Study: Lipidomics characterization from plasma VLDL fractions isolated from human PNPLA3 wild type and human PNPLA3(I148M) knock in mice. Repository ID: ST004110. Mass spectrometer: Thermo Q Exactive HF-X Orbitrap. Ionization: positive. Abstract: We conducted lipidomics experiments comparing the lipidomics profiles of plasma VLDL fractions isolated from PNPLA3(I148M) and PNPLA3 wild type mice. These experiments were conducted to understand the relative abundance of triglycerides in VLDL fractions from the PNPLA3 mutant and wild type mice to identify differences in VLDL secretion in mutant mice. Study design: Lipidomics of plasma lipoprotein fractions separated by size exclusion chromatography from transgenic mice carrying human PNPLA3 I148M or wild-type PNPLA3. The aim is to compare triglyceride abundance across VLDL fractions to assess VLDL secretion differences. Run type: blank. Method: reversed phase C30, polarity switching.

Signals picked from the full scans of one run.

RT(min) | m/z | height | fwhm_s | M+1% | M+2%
18.59 | 343.245 | 2.0e5 | 16 | - | -
18.60 | 1137.264 | 4.8e5 | 4 | - | -
18.60 | 517.509 | 3.6e5 | 102 | - | -
18.60 | 244.140 | 2.3e5 | 13 | - | -
18.60 | 551.541 | 1.9e5 | 5 | - | -
18.62 | 207.085 | 3.1e5 | 16 | - | -
18.62 | 265.003 | 2.7e5 | 21 | - | -
18.62 | 732.547 | 2.1e5 | 19 | - | -
18.62 | 230.248 | 2.0e5 | 15 | - | -
18.63 | 577.515 | 3.4e5 | 13 | - | -
18.63 | 204.117 | 2.9e5 | 19 | - | -
18.63 | 716.552 | 2.1e5 | 31 | - | -
18.63 | 432.281 | 2.1e5 | 7 | - | -
18.66 | 995.911 | 4.1e5 | 5 | 59 | -
18.66 | 1017.893 | 3.6e5 | 6 | 71 | -
18.66 | 592.588 | 2.8e5 | 18 | - | -
18.66 | 275.117 | 2.3e5 | 10 | - | -
18.66 | 309.228 | 2.2e5 | 41 | - | -
18.68 | 1738.482 | 3.0e5 | 5 | 168 | -
18.68 | 757.693 | 2.0e5 | 13 | - | -
18.69 | 243.019 | 2.0e5 | 19 | - | -
18.71 | 268.102 | 1.8e5 | 11 | - | -
18.72 | 244.165 | 2.8e5 | 14 | - | -
18.72 | 219.145 | 2.0e5 | 19 | - | -
18.72 | 254.161 | 1.8e5 | 4 | - | -
18.72 | 632.578 | 1.8e5 | 14 | - | -
18.72 | 221.101 | 1.8e5 | 9 | - | -
18.72 | 263.149 | 1.8e5 | 6 | - | -
18.74 | 313.996 | 2.4e5 | 14 | - | -
18.74 | 295.249 | 2.1e5 | 11 | - | -
18.74 | 670.632 | 2.0e5 | 4 | - | -
18.74 | 295.213 | 1.9e5 | 13 | - | -
18.74 | 1057.297 | 1.6e5 | 5 | - | -
18.75 | 287.146 | 2.5e5 | 20 | - | -
18.75 | 676.661 | 2.3e5 | 17 | - | -
18.77 | 453.325 | 2.3e5 | 13 | - | -
18.77 | 306.031 | 2.0e5 | 11 | - | -
18.77 | 289.162 | 2.0e5 | 11 | - | -
18.77 | 252.181 | 1.9e5 | 5 | - | -
18.77 | 255.145 | 1.8e5 | 5 | - | -
